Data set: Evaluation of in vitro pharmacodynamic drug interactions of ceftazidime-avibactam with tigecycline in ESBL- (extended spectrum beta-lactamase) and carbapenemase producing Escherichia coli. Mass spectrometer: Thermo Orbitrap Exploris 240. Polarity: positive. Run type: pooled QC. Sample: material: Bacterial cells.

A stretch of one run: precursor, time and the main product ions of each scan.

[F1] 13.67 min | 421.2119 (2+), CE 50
         m/z  Abundance %
    112.0869           30
    142.4854           28
    185.9860           26
    225.3745           28
    228.4135          100
    338.7674           29

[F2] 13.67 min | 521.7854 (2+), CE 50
         m/z  Abundance %
    122.3967           45
    129.1025           83
    132.1895           50
    153.9953           46
    198.8235           48
    228.3844          100
    228.4337           58
    228.4514           63
    363.3870           56
    616.3467           96
    635.5027           51

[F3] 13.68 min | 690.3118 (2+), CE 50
         m/z  Abundance %
    143.0810           34
    160.2492           17
    171.0763           29
    187.1077           45
    228.4062          100
    228.4367           31
    275.6127           19
    322.4510           19
    415.9228           19
    438.2781           19
    511.4389           18

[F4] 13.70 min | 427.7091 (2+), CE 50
         m/z  Abundance %
     94.8928           34
    115.0868           52
    120.1099           32
    130.0855           37
    155.0456           43
    228.4071           91
    228.4335           63
    233.1283           33
    483.1940          100
    611.2524           63
    659.1426           33

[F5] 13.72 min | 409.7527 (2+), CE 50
         m/z  Abundance %
     86.0966           22
    101.0719           17
    129.1022           49
    140.0705           25
    203.1025           46
    218.0771           19
    228.4179          100
    235.3776           22
    275.9155           18
    487.0042           19
    547.2579           18

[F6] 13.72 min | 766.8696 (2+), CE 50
         m/z  Abundance %
    164.0655           19
    171.0746           30
    189.2239           19
    228.4166          100
    667.3007           22
    770.5391           20
   1002.3560           22
   1090.5170           47

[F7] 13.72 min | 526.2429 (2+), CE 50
         m/z  Abundance %
    110.0712          100
    114.4368           20
    137.6508           19
    166.6228           19
    178.1334           47
    200.8741           18
    223.1555           37
    228.3318           22
    228.3815           36
    228.4328           70
    519.1833           20
   1005.6402           21

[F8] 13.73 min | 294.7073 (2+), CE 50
         m/z  Abundance %
     69.0698            7
     72.0806          100
     84.0806           71
     84.4181            5
     86.0963           51
    109.8056            5
    129.1024           60
    130.0868            7
    130.1059            5
    147.1119            5
    166.5840            4
    216.1928            5
    228.4174           28
    230.1508            8

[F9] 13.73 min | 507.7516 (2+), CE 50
         m/z  Abundance %
    228.4101          100
    275.8285           18
    313.5690           15

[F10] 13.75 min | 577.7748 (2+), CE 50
         m/z  Abundance %
    127.0859           10
    129.1026           17
    130.0871            8
    167.1827            8
    185.6214            7
    221.6492            7
    228.4177          100
    242.1151           11
    813.2051            8

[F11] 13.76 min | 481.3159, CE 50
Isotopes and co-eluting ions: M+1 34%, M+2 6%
         m/z  Abundance %
     58.0651           60
    168.0687           40
    192.1220           10
    225.1268          100

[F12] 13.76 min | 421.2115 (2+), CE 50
         m/z  Abundance %
    179.5368           27
    187.1087           31
    228.4182          100
    285.7021           33

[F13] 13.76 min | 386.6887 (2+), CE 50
         m/z  Abundance %
     84.0804           19
     86.0601           28
     94.6771           12
     97.4387           13
    110.0713           27
    174.4644           13
    177.6948           12
    203.2049           15
    228.4170          100
    472.3503           13

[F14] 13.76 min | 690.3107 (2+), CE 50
         m/z  Abundance %
    166.8324           30
    228.4252          100
    307.4428           27
    377.5457           28

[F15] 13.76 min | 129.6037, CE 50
         m/z  Abundance %
     56.0494            3
     84.0444            3
     84.0806          100

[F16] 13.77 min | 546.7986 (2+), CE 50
         m/z  Abundance %
    127.0868           14
    203.5471            7
    228.3965           28
    228.4286          100
    271.7453            7
    376.4561            7

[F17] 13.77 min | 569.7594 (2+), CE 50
         m/z  Abundance %
    171.0768           22
    228.4118          100
    914.1434           19
    989.4635           21

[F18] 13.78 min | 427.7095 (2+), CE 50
         m/z  Abundance %
    101.7954           50
    133.8394           43
    155.0457           73
    196.4686           46
    228.4113          100
    324.2734           41

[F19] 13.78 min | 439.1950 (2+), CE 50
         m/z  Abundance %
    124.0395           35
    140.6151            9
    173.5538           10
    185.7181           11
    228.4173          100
    275.8672           10
    492.8214           11
    525.9996           10
    673.3306           20

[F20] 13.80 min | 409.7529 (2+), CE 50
         m/z  Abundance %
     93.9904           41
    129.1023           47
    228.4188          100
    386.9538           35
    449.5529           40

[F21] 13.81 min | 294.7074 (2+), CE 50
         m/z  Abundance %
     69.0698            4
     72.0807          100
     74.0602            4
     84.0443            4
     84.0807           65
     86.0964           50
    129.1022           64
    130.0862            8
    147.1132            5
    185.1653            7
    228.4184            5
    230.1507            5
    275.2086            4
    376.2560            3

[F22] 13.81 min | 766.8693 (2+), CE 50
         m/z  Abundance %
    228.4100          100
    278.3362           14
    622.2769           14
   1090.4976           29
   1438.3402           18

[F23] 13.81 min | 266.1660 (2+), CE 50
         m/z  Abundance %
     70.0652           10
     84.0807          100
     91.0283            6
    110.0713           34
    112.0873            6
    129.1027            8
    194.3896            5
    228.4093           25
    249.1355            7
    290.1455            8
    334.7439            5
    403.2292            5
    460.3510            5
    497.7434            5

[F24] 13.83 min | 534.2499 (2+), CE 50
         m/z  Abundance %
    112.5740           20
    129.5350           30
    201.2894           24
    210.2639           19
    213.0699           19
    228.4042          100
    228.4355           57
    644.0546           24

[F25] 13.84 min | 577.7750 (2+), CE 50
         m/z  Abundance %
    129.1019           41
    143.0814           53
    171.0763           94
    228.4093          100
    228.4376           51
    242.1144           35
    320.1404           39
    388.2216           58
    854.5147           35
    903.5875           32

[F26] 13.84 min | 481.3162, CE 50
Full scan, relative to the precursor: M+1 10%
         m/z  Abundance %
     58.0652           16
     84.0808           40
    155.4605           11
    225.1280           30
    228.4232          100

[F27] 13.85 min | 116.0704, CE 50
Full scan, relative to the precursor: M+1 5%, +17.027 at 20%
         m/z  Abundance %
     70.0650          100
    116.0705           22

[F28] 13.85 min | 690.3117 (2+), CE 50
         m/z  Abundance %
    171.0769           37
    177.8960           15
    187.1078           45
    228.4098          100
    235.1574           15
    398.4152           16
    422.5565           19
    454.2265           34
    624.2905           17
    628.2675           30
    729.4100           16
    798.3381           26
   1260.5415           18

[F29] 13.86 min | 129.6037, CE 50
         m/z  Abundance %
     56.0494            3
     84.0444            3
     84.0807          100

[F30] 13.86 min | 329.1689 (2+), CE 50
         m/z  Abundance %
     70.0652           27
     70.4863           12
     84.0444          100
     84.0808           54
    102.0553           14
    129.1024           27
    228.3973           20
    228.4280           62
    232.1410           19
    417.2572           22

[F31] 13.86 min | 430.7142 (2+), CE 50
         m/z  Abundance %
    101.0707           33
    153.4008           23
    189.7148           28
    228.4062          100
    228.4379           41
    228.4656           20
    291.1913           25
    293.9341           23
    410.8980           24

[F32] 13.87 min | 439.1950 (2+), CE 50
         m/z  Abundance %
     94.9538           13
    124.0393           53
    129.1025           25
    228.4097          100
    238.7867           13
    474.3772           13
    492.7292           15
    673.3298           42

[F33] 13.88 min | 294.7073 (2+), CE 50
         m/z  Abundance %
     69.0697            7
     72.0806          100
     79.6748            6
     84.0806           85
     86.0963           65
    126.1391            5
    129.1020           63
    130.0859            6
    139.0865            5
    190.1940            5
    222.1259            6
    228.4252           14
    230.1517            6
    348.4831            5

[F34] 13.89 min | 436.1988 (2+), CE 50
         m/z  Abundance %
    109.1765            9
    134.8787            9
    150.3942            9
    187.1085           23
    228.4176          100
    228.4433           12
    249.9751           12
    481.1419            9
    608.8949           10
    685.2985           11
    805.0542           10

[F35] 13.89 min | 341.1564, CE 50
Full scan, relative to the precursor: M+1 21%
         m/z  Abundance %
    110.0712          100
    122.0713           46
    167.0920           37
    178.0616           26
    195.0879           31

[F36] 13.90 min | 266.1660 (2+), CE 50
         m/z  Abundance %
     66.5912            7
     70.0652           14
     78.7622            8
     79.7873            8
     80.6662            9
     84.0806          100
    110.0714           55
    136.4217            8
    146.0957           11
    228.4285           17
    249.1358           14
    290.1466           11

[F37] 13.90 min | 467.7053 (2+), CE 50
         m/z  Abundance %
    124.0292           16
    124.0393          100
    139.5641           13
    171.0754           13
    228.4026           98
    228.4359           65
    236.5590           14
    278.7432           13
    481.7660           11
    522.8035           13
    730.3414           40

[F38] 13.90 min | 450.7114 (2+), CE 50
         m/z  Abundance %
    118.9116            7
    151.6189            8
    155.0253            8
    219.3395            8
    228.3996           71
    228.4323          100
    234.4188            8
    265.3497            8
    310.9205            7
    899.6537            8

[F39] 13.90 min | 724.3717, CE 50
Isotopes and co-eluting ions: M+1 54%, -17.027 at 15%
         m/z  Abundance %
    112.0872           33
    127.0868           40
    127.8602           18
    169.1091           41
    332.1222           17
    433.2805           17
    511.2527           28
    707.3518           27
    724.3727          100

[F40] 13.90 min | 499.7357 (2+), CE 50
         m/z  Abundance %
    115.0872           22
    118.5897           25
    127.0871           26
    159.5047           24
    183.9737           22
    228.4085          100
    228.4548           35
    245.4816           29
    276.1668           45
    304.8771           23
    388.3752           22
    638.0718           26

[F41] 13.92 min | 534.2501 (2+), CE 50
         m/z  Abundance %
    127.0872           14
    128.3874           12
    129.1013           10
    150.1110           10
    175.8347           12
    189.0863           11
    228.4107          100
    253.4291           11
    368.1104           11
    378.7898           10
    481.2572           15
    633.3351           10
    948.4582           12

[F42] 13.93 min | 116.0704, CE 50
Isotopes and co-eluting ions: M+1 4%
         m/z  Abundance %
     70.0650          100
    116.0705           21

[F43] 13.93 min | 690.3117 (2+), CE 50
         m/z  Abundance %
    143.0818           46
    171.0768           29
    187.1078          100
    228.4103           30
    268.1301           21
    357.1807           18
    448.1958           19
    454.2291           61
    628.2653           22
    756.3300           20
    798.3364           32
    895.3992           20
    926.3925           28
   1065.4630           27

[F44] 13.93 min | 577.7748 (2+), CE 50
         m/z  Abundance %
    129.1026           16
    148.1773           15
    151.4555           12
    171.0767           24
    228.4099          100
    228.4400           25
    408.3869           14
    500.0577           13

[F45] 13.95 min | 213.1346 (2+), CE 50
         m/z  Abundance %
     60.0557           15
     70.0651           89
     83.0602            9
     84.0805           12
     86.0962           13
     95.0602           11
    110.0711          100
    112.0872           15
    156.0770           34
    157.1085           11
    228.3981           10
    228.4288           19
    242.1967            8
    293.1932            7

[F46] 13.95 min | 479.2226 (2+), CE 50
         m/z  Abundance %
    101.6112           28
    108.4300           25
    162.6525           26
    228.4129          100
    323.1956           25
    339.9228           25
    690.4456           30

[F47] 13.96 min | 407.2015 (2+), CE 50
         m/z  Abundance %
     86.0601          100
    175.7499           37
    192.1124           31
    228.4048           67
    228.4296           61
    336.1115           31
    407.1997           53
    500.8316           33
    546.2605           33
    591.7549           35

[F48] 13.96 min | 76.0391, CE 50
         m/z  Abundance %
     54.1998           46
     76.0392          100

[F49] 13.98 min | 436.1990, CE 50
         m/z  Abundance %
     70.0651          100
     86.0603           22
     98.0418           14
    185.0663           14

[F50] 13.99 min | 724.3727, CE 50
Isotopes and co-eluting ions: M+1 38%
         m/z  Abundance %
     86.0603           15
    112.0872           25
    127.0861           18
    155.0817           11
    169.1085           23
    197.1045           10
    212.1064           11
    244.1296           13
    511.2505           19
    707.3482           24
    724.3743          100

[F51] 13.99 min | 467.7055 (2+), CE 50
         m/z  Abundance %
    124.0392           61
    130.0060           16
    143.0819           18
    228.4220          100
    236.1379           18
    702.0894           18
    730.3476           36

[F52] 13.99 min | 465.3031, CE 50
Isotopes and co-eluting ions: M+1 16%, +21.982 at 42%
         m/z  Abundance %
     70.0650           52
     84.0808           36
     95.9550           33
    162.2377           40
    228.4153          100

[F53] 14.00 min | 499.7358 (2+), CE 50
         m/z  Abundance %
    228.4033          100
    228.4356           65
    595.9543            9

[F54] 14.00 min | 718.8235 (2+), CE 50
         m/z  Abundance %
    228.4057          100
    228.4570           53
    303.1161           16
    628.2518           19
    746.3707           15
    872.3076           17

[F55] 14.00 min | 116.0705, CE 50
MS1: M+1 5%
         m/z  Abundance %
     70.0651          100
    116.0706           21

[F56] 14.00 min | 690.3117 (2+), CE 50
         m/z  Abundance %
    143.0816           55
    155.0823           20
    187.1081          100
    228.4001           45
    228.4324           60
    357.1772           37
    448.1998           26
    454.2293           46
    624.3019           22
    628.2690           42
    798.3377           54
    926.3951           31
   1065.4539           33
   1251.5530           28

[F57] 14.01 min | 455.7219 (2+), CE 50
         m/z  Abundance %
    102.4223           11
    130.2623           12
    228.1380           12
    228.4174          100
    264.1820           14
    609.1519           14

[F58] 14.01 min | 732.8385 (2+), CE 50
         m/z  Abundance %
    228.4171          100
    730.1970            9
    916.4579           10

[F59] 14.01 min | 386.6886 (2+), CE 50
         m/z  Abundance %
     86.0601           33
     99.4036           18
    134.3646           16
    228.3556           25
    228.4172          100

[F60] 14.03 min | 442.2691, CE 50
         m/z  Abundance %
     58.0650           55
     70.0652           56
    100.0109           45
    102.0975           41
    206.2549           45
    225.1277          100
    348.3112           40

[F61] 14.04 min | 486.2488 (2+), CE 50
         m/z  Abundance %
    104.5950           13
    228.4276          100

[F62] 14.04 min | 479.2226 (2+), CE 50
         m/z  Abundance %
    101.4256           25
    132.1216           18
    228.3983           36
    228.4291          100
    295.6642           20
    303.6929           22
    581.1570           25

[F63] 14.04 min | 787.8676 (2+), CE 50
         m/z  Abundance %
    182.4917           12
    228.4174          100
    325.9420           13
    787.8623           24

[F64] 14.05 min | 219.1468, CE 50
         m/z  Abundance %
     56.0494            5
     84.0806          100
     85.0839          100
    129.1022            3
    130.1060            4
    148.1170            3
    202.1267            7

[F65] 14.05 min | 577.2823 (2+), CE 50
         m/z  Abundance %
    129.1024           91
    130.0863           47
    147.1131           65
    173.1283           75
    206.4205           18
    228.3981           31
    228.4287          100
    244.1281           19
    262.1403           79
    377.1676           75
    514.5594           18
    643.1591           20

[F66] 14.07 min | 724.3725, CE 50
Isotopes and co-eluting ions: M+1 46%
         m/z  Abundance %
    112.0872           33
    127.0871           16
    144.1398           10
    147.0765           10
    155.0817           10
    169.1086           28
    244.1297           12
    511.2524           24
    550.6583            8
    596.3130           10
    707.3480           26
    724.3705          100

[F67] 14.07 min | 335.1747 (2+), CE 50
         m/z  Abundance %
     75.3501           14
     78.0435           15
     84.0444           30
     86.0601           36
    100.0874           15
    163.8898           14
    185.9162           17
    187.2008           14
    189.0861           22
    224.4117           15
    228.4180          100
    332.6321           15
    402.2123           22

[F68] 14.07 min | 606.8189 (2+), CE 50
         m/z  Abundance %
    143.0811           17
    171.0775           26
    228.4085          100

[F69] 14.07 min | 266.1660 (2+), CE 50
         m/z  Abundance %
     70.0651           54
     84.0806          100
     95.1896           11
    110.0713           52
    112.0862           16
    129.1022           23
    130.0863           18
    212.4400           11
    228.4005           39
    228.4335           43
    249.1332           23

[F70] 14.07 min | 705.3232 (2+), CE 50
         m/z  Abundance %
    173.3220           19
    211.9213           15
    228.3771           32
    228.4252          100
    228.4845           14
    232.9869           14
    275.1911           16
    651.1531           17
    941.4995           19
    948.6248           20
   1091.2118           15
   1127.1737           18

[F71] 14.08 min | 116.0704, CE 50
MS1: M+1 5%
         m/z  Abundance %
     70.0650          100
    116.0704           22

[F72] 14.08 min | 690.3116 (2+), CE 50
         m/z  Abundance %
    143.0820           51
    144.6470           28
    155.0819           33
    171.0771           46
    187.1076          100
    228.4231           79
    357.1780           33
    454.2281           72
    497.3433           29
    628.2692           45
    798.3388           58
    899.9467           27
    926.3953           39
    953.2377           29

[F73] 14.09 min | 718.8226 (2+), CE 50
         m/z  Abundance %
    228.4089          100
    293.3705           29
    381.8330           29

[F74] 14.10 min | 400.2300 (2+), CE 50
         m/z  Abundance %
     84.0809           29
     94.6881           11
    107.0936           11
    139.0866           33
    139.1932           12
    146.8989           12
    167.0814           19
    203.8378           12
    228.4182          100
    400.2310           33

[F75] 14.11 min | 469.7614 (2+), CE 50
         m/z  Abundance %
     99.4073           15
    124.3347           21
    216.0002           16
    228.3548           24
    228.4132          100
    228.4655           16
    353.3299           16
    469.7575           18
    522.0414           17

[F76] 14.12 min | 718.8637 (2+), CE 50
         m/z  Abundance %
    169.4174            8
    171.0760           11
    228.3965           31
    228.4284          100
    383.3917           10
    501.6962            8
    718.8628           53
    739.4422           10

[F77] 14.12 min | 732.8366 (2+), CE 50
         m/z  Abundance %
    171.0761           34
    228.4215          100
    282.4384           32
    320.9271           38
    354.3765           39
    355.9827           36
   1123.8523           37

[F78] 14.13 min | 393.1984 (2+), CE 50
         m/z  Abundance %
     84.0808          100
     86.0601           77
    129.1022           23
    130.0864           24
    147.1135           21
    153.0657           28
    195.0767           24
    228.4035           16
    228.4280           25
    370.1846           22
    398.1789           22
    540.2474           13
    568.2460           30
    611.2901           28

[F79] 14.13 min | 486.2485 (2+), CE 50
         m/z  Abundance %
    112.4192           14
    129.1027           37
    145.0610           23
    146.9032           14
    165.9444           13
    173.0567           24
    228.4088          100
    228.4396           22
    331.2080           14
    404.3975           14
    952.4567           13

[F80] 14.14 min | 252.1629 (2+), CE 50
         m/z  Abundance %
     60.1653            7
     69.0700           22
     83.5670            7
     84.0806           91
     86.0963          100
    110.0714            8
    129.1019           49
    130.0857           10
    147.1131            7
    193.1561            7
    224.4515            7
    228.3980           13
    228.4285           39
    277.0535            7

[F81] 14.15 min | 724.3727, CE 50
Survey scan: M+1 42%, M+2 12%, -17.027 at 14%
         m/z  Abundance %
    112.0870           29
    127.0869           16
    244.1296           21
    511.2541           18
    541.6438           12
    549.2490           10
    707.3561           15
    724.3708          100

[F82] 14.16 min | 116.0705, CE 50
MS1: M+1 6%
         m/z  Abundance %
     70.0650          100
    116.0705           22

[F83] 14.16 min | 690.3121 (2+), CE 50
         m/z  Abundance %
    143.0816           18
    162.9984           11
    187.1086           13
    228.4172          100
    228.5851           10
    454.2340           15

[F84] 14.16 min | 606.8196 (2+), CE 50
         m/z  Abundance %
    127.4114           12
    129.1023           23
    130.0868           14
    143.0811           25
    153.9723           11
    171.0772           18
    210.6491           11
    228.3971           39
    228.4290          100
    292.1386           11
    388.2198           14
    797.4212           26
    825.4152           17
   1077.7166           13

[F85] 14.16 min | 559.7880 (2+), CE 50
         m/z  Abundance %
    119.3737           18
    120.0802           31
    129.1029           20
    130.8189           18
    132.9060           23
    197.1047           27
    222.9212           19
    228.4270          100
    861.4623           20
    927.0172           21
    936.8265           20

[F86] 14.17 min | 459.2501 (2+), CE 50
         m/z  Abundance %
    113.8459           12
    129.1019           54
    228.3966           30
    228.4286          100
    301.3417           11

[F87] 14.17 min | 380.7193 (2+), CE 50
         m/z  Abundance %
     84.0808          100
     85.0648           10
     96.4086            9
    129.1024           13
    143.0170           11
    148.9330           10
    182.4480            9
    208.2124           11
    208.6086           10
    228.3199           10
    228.3821           12
    228.4303           29
    321.4615            9
    632.3359           13

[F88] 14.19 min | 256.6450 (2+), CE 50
         m/z  Abundance %
     65.6711            5
     70.0650            7
     83.0605           11
     84.0806           81
     86.0964            5
     98.0966           11
    110.0712          100
    129.1024           17
    130.0861            9
    139.0862            7
    178.1346           12
    223.1490            7
    228.4049           50
    228.4368           25

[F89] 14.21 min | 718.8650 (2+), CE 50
         m/z  Abundance %
    155.0822            7
    171.0769           22
    187.1078           30
    228.4267           15
    357.1776            8
    561.7733            6
    625.3027           17
    683.3418            7
    718.8644          100
    822.3876            5
   1035.5503            9
   1063.5188            8
   1249.5808            8
   1388.0776            5

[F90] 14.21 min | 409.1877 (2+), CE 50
         m/z  Abundance %
     98.8059           27
    140.0560           28
    228.4303          100
    278.4257           29
    581.6837           31

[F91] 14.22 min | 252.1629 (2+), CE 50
         m/z  Abundance %
     53.5963            8
     69.0702           11
     84.0807           36
     86.0964           49
     97.2323            8
    117.4454            8
    129.1024           28
    141.5340            8
    205.5767            8
    218.3004            8
    228.4172          100
    246.7832            8
    302.9382            8
